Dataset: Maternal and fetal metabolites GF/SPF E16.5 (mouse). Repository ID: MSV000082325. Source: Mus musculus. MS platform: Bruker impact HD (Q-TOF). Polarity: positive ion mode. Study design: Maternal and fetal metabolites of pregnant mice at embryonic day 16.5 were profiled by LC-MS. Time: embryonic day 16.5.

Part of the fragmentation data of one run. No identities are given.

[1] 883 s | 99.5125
97.010 999
88.004 399
98.006 186
78.999 73
87.002 67
95.071 54
97.111 50
78.983 48

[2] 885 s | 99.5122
97.009 999
88.004 688
98.007 98
96.013 95
89.002 89
80.001 59
78.999 50
97.133 47

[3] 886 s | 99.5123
97.009 999
88.004 811
97.121 97
92.950 81
96.013 75
74.937 73

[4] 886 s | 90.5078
88.006 999
79.018 686
87.006 497
88.023 464
79.000 157
74.936 124

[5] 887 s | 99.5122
97.010 999
88.004 467
98.008 189
96.008 89
89.001 75
78.998 67
87.004 44

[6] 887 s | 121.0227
118.969 999
109.019 774
106.012 572
96.943 539
114.980 483
118.017 427
86.005 370
116.972 359
112.968 326
78.931 292
111.020 281
110.017 269
79.017 258
109.911 258
116.024 213

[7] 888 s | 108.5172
98.015 999
100.014 315
96.009 194
97.010 162
106.013 103
107.013 93
89.006 80
105.004 71
85.942 57
93.009 52
95.029 52
94.984 45
97.970 45
95.011 43

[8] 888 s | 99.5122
97.009 999
88.004 369
98.006 142
87.004 64
96.008 47

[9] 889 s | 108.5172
98.013 999
87.005 439
96.009 372
86.006 280
78.014 191
95.011 122
77.998 107
97.009 97
99.946 87
88.006 64
99.011 61
76.903 53
100.948 46

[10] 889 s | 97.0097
87.003 999
97.010 193
85.006 134
86.006 131
77.000 117
88.002 114
95.003 95
78.000 84

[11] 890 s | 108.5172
96.010 999
87.004 966
86.007 640
98.015 383
95.012 341
107.017 116
105.013 115
97.008 95
88.006 86
77.001 81
89.008 78
77.999 77
97.953 74
82.996 68
88.986 44

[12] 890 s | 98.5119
87.004 999
96.009 737
97.010 391
88.004 303
86.005 117
77.999 113
95.012 66

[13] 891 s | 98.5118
96.009 999
87.004 950
97.009 236
77.998 89
88.003 79
95.010 72
90.946 48

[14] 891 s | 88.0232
86.007 999
77.999 106
74.939 96
77.001 71
79.017 67
88.024 47
85.915 43

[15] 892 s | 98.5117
87.004 999
96.009 896
97.010 99
86.006 92
77.998 58
90.948 46

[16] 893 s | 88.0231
86.007 999
77.967 62
78.001 59
82.997 57
77.001 42

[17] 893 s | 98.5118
87.004 999
96.009 808
77.999 103
86.006 64

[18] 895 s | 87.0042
87.003 999
77.498 152

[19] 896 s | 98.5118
87.004 999
96.009 867
78.000 85
86.006 67

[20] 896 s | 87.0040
87.004 999
77.999 341
77.002 161
85.007 155

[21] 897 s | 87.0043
87.004 999
84.960 108
77.999 74
77.000 11
74.934 6

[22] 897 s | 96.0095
87.004 999
96.010 422
86.007 307
90.947 124

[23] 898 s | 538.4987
498.495 999
466.754 454
493.120 258
226.891 243
507.497 218
489.502 207
473.177 200
408.855 185
299.824 182
254.892 178
448.756 174
511.197 174
465.278 164
507.458 164
421.100 156
475.100 156
499.009 156
264.878 153
491.122 149
354.811 142
492.502 142
240.751 138
413.832 134
452.949 134
503.172 134
531.282 134
266.919 131
461.552 131

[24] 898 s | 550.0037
526.993 999
527.498 196
115.960 104
319.931 99
247.931 77
133.970 75
527.994 65
538.006 55
525.998 50
245.935 45

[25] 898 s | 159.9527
97.969 999
113.964 851
131.974 641
141.959 270
115.979 219
135.945 187
118.942 172
136.953 145
84.961 133
149.982 117
114.968 115
128.953 102
111.969 85
132.978 81
116.978 78
153.956 75
133.990 72
146.961 71
117.980 65
90.943 60
106.991 55
107.948 54
75.025 53
136.972 53
129.977 51
95.970 48
98.967 48
96.969 45

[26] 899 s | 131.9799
113.964 999
90.948 643
108.958 216
87.004 125
97.012 122
100.942 106
89.939 103
106.013 99
118.968 98
122.021 92
125.961 75
112.955 59
116.972 59
99.008 57
98.069 52
107.950 51
114.966 47
115.963 47
96.011 41
114.956 41
121.966 40

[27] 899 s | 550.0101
526.993 999
527.495 146
133.969 126
115.959 102
247.931 81
527.995 81
526.493 65
470.983 63
525.995 53
155.980 50
515.478 46
175.987 45
131.977 44

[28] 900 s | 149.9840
126.972 999
140.950 924
144.984 543
97.966 351
114.966 318
128.970 309
127.976 238
102.021 230
131.973 230
102.946 222
113.961 213
116.964 205
137.958 188
134.972 171
93.060 150
87.094 146
118.114 138
115.980 130
126.939 130
142.969 130
140.995 125
84.960 117
108.962 117
122.967 113
147.966 113
89.937 109
146.084 109
146.984 109

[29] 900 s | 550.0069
526.994 999
527.492 288
115.958 113
525.987 85
527.995 78
247.932 65
470.983 64
248.913 58
538.504 53
131.973 48
509.477 45
528.491 43

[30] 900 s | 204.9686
180.983 999
84.960 832
158.985 330
177.986 327
115.980 222
176.996 222
141.963 190
97.970 187
162.971 187
163.934 175
159.970 171
155.980 163
181.951 163
81.052 159
106.058 140
136.083 132
146.061 132
180.953 132
140.966 128
164.925 128
198.987 128
143.079 124
149.988 124
150.974 120
181.926 120
147.079 117
152.070 117
192.910 117

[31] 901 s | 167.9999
84.960 999
102.969 219
126.971 211
143.996 136
125.988 116
113.964 108
140.949 85
131.973 74
120.980 69
162.009 69
144.980 62
108.960 60
119.963 59
130.964 59
81.936 58
159.968 50
136.969 48
146.981 46
153.940 45
87.960 40
126.992 40

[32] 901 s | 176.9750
152.969 999
134.957 923
141.962 629
159.968 368
120.941 210
115.978 193
155.975 193
84.962 190
133.932 188
131.977 177
90.949 170
128.953 170
135.947 160
150.969 155
150.951 137
102.952 129
113.965 127
151.942 122
160.967 119
153.937 117
168.964 114
150.017 104
79.022 99
142.962 99
87.050 94
97.995 94
124.975 94
164.066 94

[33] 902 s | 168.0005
84.961 999
126.973 157
140.955 135
127.971 104
113.963 98
125.985 89
114.971 78
102.971 74
144.001 74
85.947 63
121.971 62
159.971 61
125.965 58
163.997 58
133.949 55
144.997 52
142.947 43
79.020 40
90.908 40

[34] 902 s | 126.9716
84.961 999
117.008 602
116.974 320
85.947 168
126.973 149
106.001 116
102.950 109
79.020 104
125.013 104
102.972 103
116.008 80
99.949 77
125.084 77
115.945 72
123.987 72
114.977 65
118.967 65
107.005 62
111.993 62
112.958 62
84.941 57
124.950 54
108.002 51
115.964 51
86.992 49
80.011 47
108.961 47
120.985 46
